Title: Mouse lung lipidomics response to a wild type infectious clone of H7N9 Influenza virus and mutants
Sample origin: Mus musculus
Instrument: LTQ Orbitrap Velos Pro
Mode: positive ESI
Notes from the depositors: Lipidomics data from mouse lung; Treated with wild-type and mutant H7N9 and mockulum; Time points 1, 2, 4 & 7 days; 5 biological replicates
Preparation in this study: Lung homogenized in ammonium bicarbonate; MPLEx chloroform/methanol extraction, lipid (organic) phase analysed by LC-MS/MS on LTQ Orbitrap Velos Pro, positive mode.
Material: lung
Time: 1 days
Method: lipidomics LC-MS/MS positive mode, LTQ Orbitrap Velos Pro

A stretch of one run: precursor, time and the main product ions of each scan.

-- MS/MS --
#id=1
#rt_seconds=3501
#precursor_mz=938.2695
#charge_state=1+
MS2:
371.1035:100.00 445.2089:90.09
429.3359:70.41 447.2681:58.59
920.9409:54.30 341.1740:52.73
373.3364:38.65 343.0429:32.86
797.4777:31.57 355.1522:30.08
522.2323:28.78 889.3625:28.76
339.1480:27.88 285.0950:25.05
920.1201:20.18 745.7017:19.19
354.0894:19.14 357.1378:19.03
861.9343:18.44 493.3596:17.61
542.2748:17.03 882.5715:16.43
446.2186:15.83 288.3349:14.45
878.5959:14.21 621.6093:13.70
359.4038:13.64 443.4528:13.44
764.5642:13.20 775.0229:12.93
505.3539:12.06 503.6960:11.82
523.1553:11.29 543.0851:10.55
282.0845:10.31 223.9838:9.78

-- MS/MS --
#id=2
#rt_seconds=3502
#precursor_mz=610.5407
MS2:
355.0700:100.00 285.0098:43.19
221.0842:36.62 149.0448:22.60
299.0618:22.53 281.0513:21.25
400.9850:15.98 239.0948:15.01
283.2635:11.08 415.0363:8.69
266.9990:8.09 418.9962:8.04
344.9764:7.41 167.0550:4.93
313.2735:4.49 225.0430:3.52
337.2739:3.11 311.2932:3.02
268.9776:2.97 326.9646:2.02

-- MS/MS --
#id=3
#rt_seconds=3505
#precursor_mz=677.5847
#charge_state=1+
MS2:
660.5906:100.00 600.5376:21.97
380.3199:18.02 379.3000:14.86
364.3065:10.16 572.5680:9.88
365.2566:9.73 382.3298:8.73
642.5726:8.22 659.6687:8.12
406.3878:6.13 405.3169:5.36
381.4063:4.70 599.5540:2.35

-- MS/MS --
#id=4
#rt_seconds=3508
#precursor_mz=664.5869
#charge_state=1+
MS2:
608.4044:100.00 607.4535:11.65
552.4412:11.12 551.3571:2.86
609.2578:2.27

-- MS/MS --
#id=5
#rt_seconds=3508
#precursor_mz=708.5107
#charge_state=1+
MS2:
495.2662:100.00 551.3284:50.39
439.2036:18.68 607.3906:11.03
184.0733:5.08

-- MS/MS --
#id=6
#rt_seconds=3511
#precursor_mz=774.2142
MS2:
237.0265:100.00 184.0206:58.40
731.5179:46.41 632.6106:22.69
371.0871:22.31 633.5977:20.67
355.0652:16.35 311.0683:13.93
429.0538:8.37 206.9867:7.49
385.1165:6.40 459.0985:5.49
650.6385:5.05 651.5997:4.59
390.2538:3.99 503.0684:3.71
266.9682:3.17 756.6611:2.46
631.5925:2.28 414.3576:2.10

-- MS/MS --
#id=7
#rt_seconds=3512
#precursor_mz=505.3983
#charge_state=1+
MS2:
487.4803:100.00 283.1057:44.90
460.3516:36.06 281.0568:19.21
417.0858:18.93 469.4629:17.05
488.3491:14.83 221.0658:11.87
282.1101:11.80 497.1014:11.02
447.3827:9.50 445.3713:9.48
343.0414:9.19 489.1328:7.35
375.4214:7.34 389.3342:7.15
446.1801:6.87 431.3844:6.83
463.2545:5.71 315.3108:5.21
459.3459:5.09 233.1779:4.95
245.2047:4.71 364.4333:4.60
253.2156:4.33 393.1877:4.32
267.2642:4.17 322.2556:4.08
449.4812:4.08 321.3290:3.94
309.3151:3.90 345.1162:3.87
385.3216:3.82 433.3308:3.80
341.9602:3.72 332.3968:3.68

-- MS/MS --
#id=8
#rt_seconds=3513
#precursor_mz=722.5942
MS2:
184.0734:100.00 185.0771:25.29
186.0778:11.68 598.5536:10.11
125.0000:3.49 146.9819:2.73

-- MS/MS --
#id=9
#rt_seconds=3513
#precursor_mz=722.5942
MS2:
183.9901:100.00 598.5662:72.71
184.9813:30.30 186.0169:12.90
722.5959:9.13

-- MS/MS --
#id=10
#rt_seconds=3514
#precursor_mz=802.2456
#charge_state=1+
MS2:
758.5776:100.00 183.9780:82.57
759.5618:79.05 418.2897:24.89
678.5928:23.08 677.5950:20.03
660.5750:19.93 661.5973:16.93
784.6019:14.70 185.0174:12.35
679.5557:9.68 783.6627:9.19
742.5444:7.89 385.2455:6.89
743.5160:5.82 757.6198:5.82
414.2413:4.72 237.0020:3.39
703.6963:3.19 415.2924:3.18
744.5878:3.15 639.5358:2.72
311.1540:2.66 518.2974:2.60
420.2899:2.59 617.5856:2.46
659.5419:2.17 185.9920:2.06

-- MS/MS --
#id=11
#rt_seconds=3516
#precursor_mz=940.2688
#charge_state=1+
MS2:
921.8884:100.00 880.5884:67.72
922.7693:58.74 373.1047:57.09
431.1103:49.73 357.1457:41.96
447.1104:41.86 429.0663:34.01
445.2198:30.22 506.4610:26.25
355.1579:25.83 908.8785:25.54
858.7324:24.51 923.7483:24.49
371.3077:19.38 342.9108:19.28
341.2859:18.99 298.1824:18.92
356.1293:18.45 446.3090:18.15
372.2232:18.10 896.8729:18.01
430.1901:17.61 881.3153:17.08
893.6554:16.99 490.4609:16.94
890.5475:16.86 433.2250:15.93
448.2098:15.72 627.9257:15.67
931.3163:15.60 597.6885:14.78
811.9264:14.73 823.5378:14.69
853.6410:14.16 288.2138:13.69

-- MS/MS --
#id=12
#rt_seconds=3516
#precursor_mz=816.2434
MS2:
184.0056:100.00 757.5844:81.88
631.6230:34.52 184.9901:24.34
773.5748:22.95 797.7019:15.94
630.6174:15.77 675.6964:14.95
186.0119:14.71 772.6096:9.31
798.7506:8.67 674.6556:8.50
756.5634:5.94 432.3871:5.52
693.6776:3.58 629.6923:3.43
771.4315:2.96 636.9908:2.87
758.5645:2.66 755.6428:2.65
187.0996:2.32 692.9160:2.15

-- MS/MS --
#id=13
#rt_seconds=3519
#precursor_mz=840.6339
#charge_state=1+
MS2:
184.0106:100.00 655.6252:76.37
185.0384:16.89 186.0094:5.98
781.6576:5.17 780.7107:3.43
822.7874:3.15 654.9025:2.46

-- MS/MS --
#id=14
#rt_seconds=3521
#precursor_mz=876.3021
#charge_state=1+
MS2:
817.5905:100.00 858.6675:65.14
857.6406:59.42 816.6102:53.91
815.6813:41.65 371.0881:28.03
445.1554:26.00 355.0203:24.26
798.5571:22.78 577.3958:21.78
429.1238:18.08 691.5980:17.66
184.0768:16.08 799.6046:14.05
693.5327:14.01 519.1996:12.50
830.6687:12.12 669.3783:11.66
813.0620:11.60 859.7208:10.33
578.4758:9.95 341.0269:9.81
794.8359:9.23 815.0073:9.11
813.8943:8.12 639.4806:7.94
575.4646:7.66 690.7666:7.66
692.8243:7.55 818.5869:7.43
267.0186:7.36 788.5890:7.23
547.5165:6.77 831.8678:6.73
790.6921:6.55 504.2751:6.13

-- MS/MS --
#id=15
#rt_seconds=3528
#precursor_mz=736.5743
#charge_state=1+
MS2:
184.0734:100.00 185.0771:24.57
186.0778:11.64 294.3157:4.83
266.2844:4.24 124.9999:2.85

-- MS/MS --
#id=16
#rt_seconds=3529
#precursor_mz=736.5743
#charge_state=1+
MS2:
183.9920:100.00 184.9865:28.81
185.9778:11.35 294.2427:3.70
266.2082:2.78

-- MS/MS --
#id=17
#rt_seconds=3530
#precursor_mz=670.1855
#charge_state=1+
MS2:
359.0291:100.00 341.0186:70.65
355.0705:55.42 221.0846:34.47
429.0894:31.10 149.0451:29.37
225.0432:27.64 285.0100:22.80
239.0951:15.67 299.0623:15.50
281.0516:12.56 400.9852:11.51
283.2637:10.97 312.2982:10.09
311.2950:9.72 284.2672:9.63
418.9962:6.55 167.0557:6.48
475.0038:5.51 266.9991:4.54
342.9975:2.91 207.0324:2.84
223.0636:2.57 147.0658:2.48
295.1031:2.38 324.9876:2.29
415.0369:2.27 489.0546:2.01

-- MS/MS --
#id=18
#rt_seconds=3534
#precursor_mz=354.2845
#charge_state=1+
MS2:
103.0976:100.00 175.1135:68.41
337.2553:31.45 267.0161:10.44
336.4031:7.45

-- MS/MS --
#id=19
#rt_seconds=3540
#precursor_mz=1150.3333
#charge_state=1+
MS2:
1115.1692:100.00 431.0606:15.75
356.9997:13.60 355.0110:11.80
430.0366:11.29 429.0855:10.72
1113.8899:8.95 355.9956:8.87
432.1013:7.49 505.1119:6.82
341.0038:5.06 433.1186:4.64
342.9627:4.40 281.0391:4.25
266.9529:4.19 1099.2766:3.78
504.1171:3.09 447.1424:2.92
357.9859:2.87 371.1105:2.84
445.1537:2.83 446.0328:2.74
372.0973:2.45 282.0924:2.26
448.0527:2.19 503.1722:2.13
373.0668:2.06

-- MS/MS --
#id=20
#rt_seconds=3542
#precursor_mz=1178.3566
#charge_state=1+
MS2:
1115.2271:100.00 431.2213:73.34
430.0988:65.97 356.1552:59.86
357.0446:45.68 432.1154:44.73
429.2166:40.26 445.1000:29.91
446.1424:28.30 433.1576:21.57
282.9991:18.80 340.9540:18.71
355.0898:15.12 372.2775:13.53
342.1537:12.96 267.0020:12.78
579.2566:12.57 712.2885:12.45
892.4600:12.34 344.0389:11.73
285.0276:10.70 505.1832:10.37
504.2317:9.00 359.1097:8.78
281.0845:8.58 653.2110:8.34
268.0112:7.21 343.2731:6.79
326.1136:6.09 577.7372:6.05
1099.1901:5.96 503.1744:5.85
345.0612:5.66 506.1325:5.65
297.0768:4.99 328.0303:4.25

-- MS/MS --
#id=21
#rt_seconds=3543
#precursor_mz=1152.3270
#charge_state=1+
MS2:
184.0729:100.00 128.0317:94.70
479.1020:63.11 182.8988:61.43
591.8271:59.20 747.6335:53.94
488.7441:51.81 1047.2306:48.61
207.0481:46.38 148.1753:46.23
146.9766:45.59

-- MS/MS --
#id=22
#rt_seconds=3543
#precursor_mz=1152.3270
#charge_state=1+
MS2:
1117.3455:100.00 1116.6642:36.69
431.1894:17.33 356.1659:12.38
432.1053:11.35 357.0923:10.98
358.0263:10.83 430.2258:9.45
433.1208:7.18 359.1790:7.08
506.7232:7.04 505.2146:5.54
434.1380:5.25 343.0793:5.24
429.2744:5.21 355.0593:4.93
1101.4908:4.59 504.2419:4.59
449.2007:4.21 1115.1753:3.94
805.4810:3.91

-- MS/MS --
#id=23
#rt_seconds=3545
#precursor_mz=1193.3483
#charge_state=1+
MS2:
1193.3489:100.00 812.3331:27.61
1176.5646:23.62 836.0510:17.71
687.1697:15.99 1088.8765:15.42
433.3586:15.10 749.5068:15.08
1005.8193:14.56 886.8932:12.46
676.3849:9.06 1164.2462:8.72
445.0458:7.91 1134.0007:7.67
786.7225:7.51 1006.9928:6.21
280.9277:4.47 810.9275:3.09

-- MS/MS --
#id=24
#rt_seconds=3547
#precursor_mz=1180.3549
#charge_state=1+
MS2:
357.0003:100.00 431.1154:71.83
1116.6746:62.45 1117.4298:60.11
429.0961:58.01 356.0785:50.44
447.1443:42.21 430.1166:34.86
281.0806:33.84 505.2978:33.28
283.0423:28.47 282.0875:27.03
357.9457:25.12 343.9064:25.07
1101.5731:23.51 359.0061:23.14
372.0016:22.36 507.1793:22.34
371.1733:22.24 341.0735:22.02
503.1974:21.19 251.1328:19.63
450.1096:18.37 343.2000:17.15
266.9203:16.81 355.1737:16.63
433.0923:15.94 580.0856:15.87
373.2336:15.82 328.9655:15.14
577.1147:14.72 325.9446:14.69
1144.9156:14.45 963.8004:14.22
416.3877:14.18 1076.2697:13.49

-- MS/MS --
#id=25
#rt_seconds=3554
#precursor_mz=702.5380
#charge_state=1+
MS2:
364.2544:100.00 685.5757:45.48
339.2910:27.42 684.6134:19.80
390.2769:17.55 597.5300:16.46
407.3338:12.85 405.3236:7.96
364.8991:7.17 313.2407:3.51
667.6023:3.04 392.2851:2.75
686.3514:2.01

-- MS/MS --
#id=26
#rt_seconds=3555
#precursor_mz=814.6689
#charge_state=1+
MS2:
183.9723:100.00 629.5214:85.74
185.0096:21.63 796.6934:14.99
185.9835:9.66 673.6017:8.31
771.4753:7.83 755.5802:7.81
814.6702:5.58 628.6262:4.48
754.6333:4.06 630.1713:3.65
772.5988:2.40 756.6007:2.26
727.6359:2.12

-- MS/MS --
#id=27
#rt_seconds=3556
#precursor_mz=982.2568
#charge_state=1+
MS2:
445.0780:100.00 355.0993:92.19
371.0891:71.53 429.1562:70.46
341.0187:55.57 281.1126:41.28
267.0829:29.79 519.3174:24.66
965.0543:13.59 964.2596:11.81
503.1425:10.32 265.0780:8.05
415.1158:7.99 296.9753:7.90
593.1793:7.88 946.8416:6.53
249.0238:5.69 325.1105:5.36
784.7869:4.94 250.9770:4.93
373.0817:4.74 521.0091:4.53
703.5803:4.36 601.5817:3.85
357.2313:3.73 430.0568:3.57
505.2349:3.57 579.5692:3.54
445.7876:3.35 207.0369:3.21
591.8097:3.13 431.1084:3.05
342.1201:2.95 922.6937:2.95
881.9287:2.88 864.5775:2.82

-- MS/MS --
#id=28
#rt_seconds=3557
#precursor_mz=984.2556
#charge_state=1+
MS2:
355.0254:100.00 281.1335:91.16
371.0955:83.69 447.1610:76.76
357.0977:59.52 445.0886:54.88
373.1198:46.97 356.1263:41.55
341.1027:41.11 372.1527:41.09
966.8743:40.72 965.8652:40.50
429.1326:31.37 266.9927:29.71
282.0390:27.76 924.3789:23.23
519.3260:22.94 430.0922:22.40
503.2629:21.83 521.1680:20.62
446.1813:16.47 431.0696:16.46
299.1350:15.72 250.9496:15.71
342.0644:15.15 506.4960:12.79
297.0910:12.59 361.3348:12.57
577.4299:12.57 432.1840:11.77
325.9681:11.22 925.0021:11.19
766.6427:11.08 301.0315:10.97
343.0250:9.46 504.1956:9.42

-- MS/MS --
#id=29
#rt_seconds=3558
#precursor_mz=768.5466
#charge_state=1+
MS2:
627.5532:100.00 709.5609:39.45
725.5511:14.95 628.3973:3.62
708.6960:2.89 183.9901:2.87

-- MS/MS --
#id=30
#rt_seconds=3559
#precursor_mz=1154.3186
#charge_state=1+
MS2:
128.1423:100.00 667.2080:33.21
282.9159:30.84 241.9319:28.67
617.9949:28.15 704.6743:27.78
607.2993:26.70 577.4651:26.60
150.1308:26.52 459.1821:25.06
869.5714:25.02 483.1096:24.90
1087.0010:24.47 338.2023:24.14
453.7374:23.44 334.7084:23.18

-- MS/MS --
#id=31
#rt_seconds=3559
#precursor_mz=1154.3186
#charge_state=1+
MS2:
1119.3497:100.00

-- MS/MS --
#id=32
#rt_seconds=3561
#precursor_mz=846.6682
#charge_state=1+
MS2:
661.6216:100.00 705.6635:88.04
787.5758:64.36 184.0367:26.90
828.6410:25.71 786.7737:23.63
788.6602:15.43 803.4297:12.17
783.6907:11.16 564.2964:9.58
801.7701:9.50 662.5308:9.25
663.5939:8.41 562.2974:8.03
605.6481:6.81 829.8395:5.78
811.6876:5.55 575.6404:5.45
723.5358:5.16 785.8373:4.88
704.6681:4.45 667.3510:3.70
660.4932:3.56 790.5648:3.24
737.8169:3.11 810.7787:2.99
664.6283:2.95 506.2087:2.94
647.6539:2.75 759.6281:2.67
816.8240:2.54 789.6522:2.51
577.5389:2.44 354.9454:2.40
475.0751:2.39 679.6509:2.39

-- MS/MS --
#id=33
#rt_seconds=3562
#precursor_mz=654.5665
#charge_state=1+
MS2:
636.6184:100.00 591.4366:35.07
637.6483:28.83 635.8835:15.22
341.3320:14.96 594.4846:14.71
355.1436:13.22 342.3737:11.59
369.3463:11.57 609.4363:9.85
283.3183:9.58 619.5287:9.51
618.6122:8.34 410.3401:7.89
431.0857:7.84 353.3805:7.26
370.4391:6.85 381.4001:6.71
297.2216:6.70 503.3912:6.53
184.0615:6.43 327.2968:6.39
325.3524:6.21 593.3728:6.16
387.2429:6.09 343.2504:5.94
368.4501:5.93 505.2232:5.93
537.4643:5.71 423.3398:5.63
189.1701:5.50 552.5820:5.39
171.2110:5.16 429.2924:5.12
420.9323:4.91 645.7751:4.89

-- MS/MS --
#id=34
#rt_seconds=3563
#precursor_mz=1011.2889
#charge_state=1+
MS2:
956.5602:100.00 955.6133:35.13
994.0616:23.88 994.8098:16.85
355.1065:10.30 429.1758:9.03
805.0679:8.29 900.5917:8.07
630.8237:7.40 357.0673:6.93
554.4567:6.59 786.7263:6.56
773.0649:5.88 774.1962:5.60
445.2309:5.42 913.8785:5.34
430.4055:5.33 371.1255:5.19
479.3048:5.10 951.8973:5.04
952.8286:5.01 894.1473:4.46
899.7551:4.29 506.6651:4.24
729.5999:4.22 708.4130:4.06
341.0527:4.03 817.1399:4.01
912.1582:4.01 954.6956:3.91
888.6542:3.88 980.6846:3.58
767.4868:3.56 957.3027:3.51
953.9193:3.49 398.1107:3.48

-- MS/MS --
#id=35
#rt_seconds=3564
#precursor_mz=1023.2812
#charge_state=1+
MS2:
1005.9880:100.00 1004.9878:89.25
934.7307:75.98 980.0319:50.16
807.7390:46.04 861.4818:45.94
905.9747:45.14 991.0022:45.11
816.1187:37.86 818.8455:33.55
941.6914:32.61 839.7943:29.65
892.8917:29.49 637.0939:27.96
986.7933:27.43 784.7749:26.58
833.7692:25.84 708.8004:25.29
686.8113:25.00 810.6864:24.86
577.4706:24.48 412.3013:23.82
647.5226:23.50 625.2958:22.71
1008.4006:22.28 936.5945:21.83
860.5796:21.68 819.5735:21.25
821.8085:20.33 721.8712:20.19
300.3654:20.04 603.6074:19.53
840.9032:19.29 933.7115:18.22
993.6510:18.05 802.3787:17.80

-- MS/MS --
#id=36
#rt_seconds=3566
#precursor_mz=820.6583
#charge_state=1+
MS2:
679.5759:100.00 183.9498:63.87
761.5840:52.78 777.5851:52.59
762.6019:43.85 760.5532:26.39
802.6644:18.44 678.5476:13.88
635.6992:13.84 521.4154:11.13
757.6533:10.38 776.5991:9.30
677.7526:7.82 547.3929:7.44
549.4937:7.02 803.7043:5.68
680.6373:5.64 697.5715:5.63
775.7150:5.51 577.6018:4.80
634.8442:3.61 785.6396:3.45
637.6535:3.04 759.6412:2.42
739.6338:2.39 505.3839:2.34
801.6791:2.31 506.3398:2.29
504.4319:2.20 603.5208:2.18

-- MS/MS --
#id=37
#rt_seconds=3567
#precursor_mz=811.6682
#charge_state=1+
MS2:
184.0018:100.00 752.5837:46.12
751.5938:33.98 793.7103:24.11
628.5704:6.67 627.5854:3.49
670.6349:2.09

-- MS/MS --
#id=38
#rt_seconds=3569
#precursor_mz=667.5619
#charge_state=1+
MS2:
649.4184:100.00 611.5403:41.75
311.3469:35.38 650.5004:25.04
604.6812:21.89 609.4590:20.65
312.3163:17.11 355.2582:12.64
624.6699:10.54 632.5826:10.19
631.6283:9.50 607.4188:9.19
339.0731:9.04 622.6696:8.99
385.2569:8.81 555.2463:8.25
357.3870:7.96 586.5428:7.41
521.1926:7.14 523.5972:6.82
411.2344:6.44 184.0283:6.04
610.5009:6.02 658.7695:6.02
291.1863:5.63 625.5779:5.59
283.2574:5.53 413.3378:5.38
445.4942:5.21 491.3827:5.09
567.5548:4.80 647.5402:4.75
539.0751:4.64 591.6501:4.61
356.2894:4.58 623.3944:4.43

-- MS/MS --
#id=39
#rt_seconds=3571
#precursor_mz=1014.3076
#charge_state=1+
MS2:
965.3541:100.00 979.3044:44.97
964.7339:36.30 429.1616:35.08
503.1255:31.96 963.6519:26.98
431.1265:26.76 445.1385:25.10
430.2217:23.97 281.0311:23.69
356.1406:22.28 355.1414:19.07
505.1378:17.31 504.2680:17.25
357.0945:13.75 343.0130:12.04
283.0930:10.46 340.9732:10.12
282.0596:9.15 371.1020:8.34
372.0649:7.90 726.9099:7.48
953.7506:7.06 268.8969:6.92
835.9103:6.53 810.6951:6.37
373.1638:6.14 731.8248:6.10
521.0990:5.49 431.9940:5.41
446.2104:5.35 995.8391:5.20
788.7952:5.18 267.1704:5.00
578.2618:4.84 326.9756:4.83

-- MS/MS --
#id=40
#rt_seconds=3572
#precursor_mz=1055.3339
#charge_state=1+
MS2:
355.1503:100.00 984.4041:59.91
1036.8508:53.86 505.2712:47.36
281.1488:42.53 429.1118:42.46
1037.9988:40.23 508.1318:36.38
504.2580:36.35 743.6259:32.13
787.6274:30.15 341.1121:29.76
634.7015:28.47 801.7452:26.83
506.3357:26.42 507.2413:23.54
416.1978:22.85 579.8367:22.46
670.6965:22.33 433.3318:21.78
854.9595:21.46 252.1614:21.26
861.7130:17.88 865.6521:17.85
823.8872:17.74 644.4528:17.32
887.4083:17.15 268.1695:16.85
529.5176:16.80 295.1405:16.44
462.1114:16.11 342.0114:14.60
638.2035:14.17 922.4625:13.95
251.0811:13.92 771.6549:13.85
